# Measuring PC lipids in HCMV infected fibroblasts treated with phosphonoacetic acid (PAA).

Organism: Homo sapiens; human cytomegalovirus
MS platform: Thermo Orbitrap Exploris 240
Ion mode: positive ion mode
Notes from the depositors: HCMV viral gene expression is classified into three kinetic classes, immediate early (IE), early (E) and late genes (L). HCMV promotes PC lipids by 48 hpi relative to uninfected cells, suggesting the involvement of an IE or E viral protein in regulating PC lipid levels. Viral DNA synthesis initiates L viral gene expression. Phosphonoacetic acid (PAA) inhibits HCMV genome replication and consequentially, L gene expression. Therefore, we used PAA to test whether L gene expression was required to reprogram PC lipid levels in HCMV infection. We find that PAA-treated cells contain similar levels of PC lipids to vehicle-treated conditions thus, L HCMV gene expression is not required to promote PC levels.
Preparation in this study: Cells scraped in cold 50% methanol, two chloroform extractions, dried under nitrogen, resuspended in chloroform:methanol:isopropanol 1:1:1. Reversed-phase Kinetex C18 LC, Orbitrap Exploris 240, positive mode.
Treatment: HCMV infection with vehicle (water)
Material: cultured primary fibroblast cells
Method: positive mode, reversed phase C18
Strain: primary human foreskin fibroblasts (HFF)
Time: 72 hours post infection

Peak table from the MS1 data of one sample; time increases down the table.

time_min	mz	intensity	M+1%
22.02	294.939	5.0e5	-
22.02	362.926	3.5e5	-
22.02	634.876	3.1e5	-
22.02	489.314	2.0e5	42
22.02	511.327	1.6e5	53
22.02	916.569	1.1e5	-
22.02	650.850	1.0e5	-
22.02	974.813	9.0e4	-
22.02	556.860	8.3e4	-
22.02	828.810	6.8e4	-
22.04	566.888	3.2e5	9
22.04	533.340	2.4e5	44
22.04	702.863	2.4e5	-
22.04	838.838	1.4e5	-
22.04	718.837	1.0e5	-
22.04	497.381	9.3e4	28
22.04	744.851	7.6e4	-
22.06	555.354	2.4e5	61
22.07	577.367	2.3e5	25
22.09	378.900	8.1e4	-
22.09	515.891	7.2e4	-
22.09	514.875	7.1e4	-
22.09	278.245	6.5e4	-
22.10	621.393	1.5e5	34
22.10	488.872	6.7e4	-
22.10	300.072	6.5e4	-
22.12	599.380	1.9e5	58
22.12	310.913	1.1e5	-
22.12	577.869	9.8e4	-
22.14	643.406	1.5e5	55
22.14	665.419	1.2e5	56
22.14	527.928	6.5e4	-
22.14	255.978	6.3e4	-
22.14	663.903	6.3e4	-
22.15	621.894	1.0e5	-
22.17	790.559	1.1e5	-
22.17	687.432	9.3e4	79
22.17	216.196	9.0e4	-
22.17	262.050	6.4e4	-
22.19	431.237	1.3e5	-
22.22	709.446	8.3e4	68
22.36	732.554	6.7e5	45
22.36	786.601	5.2e5	52
22.36	758.570	3.7e5	49
22.36	788.616	2.7e5	50
22.36	703.575	2.0e5	43
22.36	746.569	1.4e5	49
22.36	784.585	1.1e5	-
22.36	782.569	1.0e5	55
22.36	706.538	9.3e4	-
22.36	746.606	8.5e4	53
22.36	730.538	7.2e4	-
22.36	230.211	7.2e4	-
22.36	744.554	7.1e4	-
22.36	791.563	6.9e4	-
22.36	814.633	6.5e4	-
22.41	379.014	1.9e5	-
22.41	393.066	1.4e5	-
22.41	467.837	9.9e4	-
22.85	513.843	4.0e5	16
22.85	467.837	1.3e5	17
22.85	379.014	1.2e5	-
22.85	485.811	1.2e5	-
22.85	471.796	1.1e5	-
22.85	453.785	1.0e5	11
22.85	481.889	8.5e4	-
22.85	470.812	7.8e4	13
22.85	350.982	7.4e4	-
22.85	511.847	6.8e4	-
23.23	513.843	2.7e5	16
23.24	485.811	8.9e4	19
23.62	513.842	3.5e5	18
23.62	485.811	1.6e5	-
23.62	471.796	1.3e5	-
23.62	467.837	1.1e5	-
23.62	453.785	9.1e4	-
23.62	439.806	7.8e4	-
23.62	470.812	7.8e4	-
23.62	481.889	6.4e4	-
24.24	513.842	6.3e5	17
24.24	485.811	3.7e5	8
24.24	470.812	1.5e5	-
24.24	511.847	1.4e5	-
24.24	507.793	7.2e4	-
24.25	467.837	2.0e5	-
24.25	453.785	1.7e5	-
24.25	471.796	1.7e5	-
24.25	439.806	1.3e5	-
24.25	453.858	8.3e4	-
24.25	481.889	8.1e4	-
24.25	408.787	7.2e4	-
24.25	531.853	6.9e4	-
24.25	379.014	6.8e4	-
24.27	350.982	9.5e4	-
24.37	471.796	1.2e5	-
24.37	379.014	7.6e4	-
24.37	470.811	7.5e4	-
24.45	439.806	6.4e4	-
24.90	350.982	8.4e4	-
25.15	513.842	1.8e5	-
25.15	485.811	1.3e5	-
25.15	453.785	7.9e4	-
25.68	513.842	3.3e5	-
25.68	485.811	2.0e5	16
25.68	471.796	1.6e5	-
25.68	467.837	1.3e5	-
25.68	453.785	1.3e5	-
25.68	439.806	1.0e5	-
25.68	470.811	8.2e4	-
25.68	481.889	7.4e4	-
25.68	511.847	6.6e4	-
25.68	453.858	6.5e4	-
26.11	485.811	8.6e5	-
26.11	467.837	6.9e5	13
26.11	471.795	5.6e5	-
26.11	453.785	5.4e5	-
26.11	439.806	4.6e5	-
26.11	470.811	4.6e5	11
26.11	453.858	3.6e5	-
26.11	481.889	3.1e5	-
26.11	511.847	3.0e5	-
26.11	408.787	2.8e5	-
26.11	350.982	2.2e5	-
26.11	503.822	1.9e5	-
26.11	531.853	1.7e5	-
26.11	483.816	1.7e5	-
26.11	379.014	1.5e5	-
26.11	469.800	1.4e5	-
26.11	425.827	1.3e5	-
26.11	545.869	1.3e5	-
26.11	521.772	1.3e5	-
26.11	363.790	1.2e5	-
26.11	451.789	1.2e5	-
26.11	437.810	1.1e5	-
26.11	489.806	1.0e5	-
26.11	507.793	1.0e5	-
26.11	465.842	8.1e4	-
26.11	393.066	7.3e4	-
26.11	426.798	6.3e4	-
26.48	786.601	8.1e4	-
26.49	760.585	1.5e5	64
26.49	274.274	1.3e5	-
26.49	732.553	1.0e5	43
26.49	329.005	7.0e4	-
26.49	703.575	6.7e4	-
26.53	317.172	7.1e4	-
26.54	221.117	1.4e5	-
26.54	295.190	1.0e5	-
26.56	277.180	2.0e5	26
26.56	543.842	8.8e4	-
26.57	980.595	8.6e4	76
26.59	290.269	1.2e5	-
26.59	521.327	7.8e4	-
26.59	499.314	7.7e4	-
26.59	223.064	6.2e4	-
26.61	892.541	1.6e5	66
26.61	1024.621	1.1e5	-
26.61	309.206	1.0e5	-
26.61	477.301	7.7e4	-
26.62	249.185	9.9e4	-
26.62	501.409	8.0e4	-
26.62	612.182	7.0e4	-
26.64	804.489	2.1e5	35
26.64	848.516	1.5e5	50
26.64	716.437	1.3e5	42
26.64	936.568	1.1e5	59
26.64	529.440	1.0e5	-
26.65	760.463	1.3e5	59
26.65	515.424	1.1e5	-
26.65	678.478	9.8e4	-
26.65	291.195	9.1e4	-
26.65	628.384	7.7e4	-
26.65	486.355	7.2e4	-
26.65	661.912	6.9e4	-
26.65	640.297	6.3e4	-
26.67	399.251	1.7e5	-
26.67	400.248	1.0e5	-
26.67	595.371	9.9e4	65
26.67	634.452	8.1e4	-
26.67	639.899	6.3e4	-
26.69	573.358	1.4e5	-
26.69	236.173	1.0e5	-
26.69	617.385	9.8e4	66
26.69	835.239	9.8e4	-
26.69	551.847	9.3e4	-
26.69	672.410	9.2e4	-
26.69	766.531	7.4e4	-
26.70	687.201	7.0e4	-
26.72	372.217	1.7e5	-
26.72	205.086	1.7e5	-
26.72	386.233	1.2e5	-
26.72	500.371	9.7e4	-
26.72	402.358	9.3e4	-
26.72	688.521	9.0e4	-
26.72	361.222	8.3e4	-
26.73	313.143	3.2e5	-
26.73	504.353	2.8e5	-
26.73	658.510	2.0e5	-
26.73	1040.631	1.3e5	58
26.73	329.159	1.1e5	-
